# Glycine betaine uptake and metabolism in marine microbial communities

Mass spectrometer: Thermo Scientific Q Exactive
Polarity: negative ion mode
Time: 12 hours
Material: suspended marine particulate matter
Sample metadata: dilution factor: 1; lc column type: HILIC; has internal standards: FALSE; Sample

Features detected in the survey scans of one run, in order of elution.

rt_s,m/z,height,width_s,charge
2,61.988,9.9e5,2,-
5,210.983,3.3e6,3,-
5,147.067,3.1e6,8,-
5,133.051,2.0e6,9,-
5,145.051,1.3e6,4,-
5,159.067,7.8e5,4,-
7,134.894,3.4e6,3,-
7,121.029,2.0e6,2,-
7,136.051,1.5e6,7,-
7,115.039,1.2e6,2,-
7,92.024,8.5e5,8,-
7,136.891,8.5e5,3,-
7,109.999,8.0e5,5,-
8,109.040,4.3e6,9,1
8,90.009,4.2e6,4,-
8,85.998,3.9e6,4,-
8,110.071,3.7e6,5,-
8,118.004,2.7e6,3,-
8,61.017,2.4e6,6,-
8,75.008,2.0e6,14,-
8,88.003,1.6e6,3,-
8,162.982,1.2e6,12,-
8,108.019,1.1e6,6,-
8,68.013,8.6e5,7,-
8,93.008,7.7e5,4,-
8,60.988,7.2e5,4,-
9,60.016,5.4e6,4,-
9,124.051,4.2e6,5,-
9,120.056,3.9e6,5,-
9,91.029,2.8e6,5,-
9,66.009,2.5e6,5,-
9,122.035,2.3e6,7,-
9,89.023,1.8e6,3,-
9,178.977,1.6e6,19,-
9,65.013,1.0e6,5,-
9,95.024,9.9e5,7,-
9,60.988,1.8e6,2,-
9,81.045,1.4e6,7,1
9,60.989,1.1e6,2,-
9,145.051,9.8e5,3,-
10,158.990,3.8e6,12,1
10,115.003,7.4e5,7,-
10,60.988,8.8e5,2,-
12,344.979,7.1e5,18,-
12,180.989,6.9e5,13,-
13,80.964,1.2e6,18,-
13,165.019,8.2e5,16,-
14,114.935,1.7e6,47,-
14,117.018,7.7e5,10,-
15,60.988,4.7e6,2,-
15,60.983,8.2e5,2,-
15,61.001,7.7e5,3,-
16,60.988,3.5e6,2,-
16,60.996,3.4e6,5,1
16,60.996,4.9e6,9,1
16,60.016,1.6e6,3,-
16,61.001,7.8e5,2,-
16,100.984,7.6e5,43,-
17,60.988,4.4e6,2,-
17,118.941,2.9e6,49,-
17,61.001,7.9e5,4,-
17,60.983,7.2e5,2,-
17,158.934,7.0e5,31,-
18,60.988,4.5e6,3,-
18,60.995,1.9e6,5,1
18,61.001,8.9e5,2,-
18,60.983,8.2e5,3,-
18,60.989,2.0e6,3,-
18,60.983,7.9e5,4,-
19,86.024,1.1e6,35,-
20,98.955,1.2e6,49,-
20,255.233,1.1e6,22,-
20,60.008,2.5e6,16,1
22,60.996,4.5e6,3,-
22,60.983,9.5e5,2,-
22,61.001,9.2e5,3,-
22,60.989,3.0e6,4,-
22,60.989,1.9e6,4,-
22,61.001,9.4e5,3,-
23,60.983,9.1e5,2,-
23,60.988,5.1e6,6,-
23,61.001,1.0e6,5,-
24,75.008,1.7e6,11,-
25,60.016,1.1e6,7,-
25,137.082,7.1e5,2,-
27,60.988,4.9e6,4,-
27,116.927,4.4e6,90,-
27,60.967,1.0e6,6,-
27,60.983,8.1e5,6,-
28,94.979,8.1e5,19,-
31,60.988,4.7e6,3,-
31,60.008,2.9e6,8,-
31,60.995,2.1e6,7,-
31,60.967,9.9e5,3,-
31,61.001,9.3e5,2,-
32,60.996,5.0e6,3,-
32,60.988,4.8e6,4,-
32,60.988,4.8e6,3,-
33,60.008,2.9e6,5,-
33,75.008,1.5e6,4,-
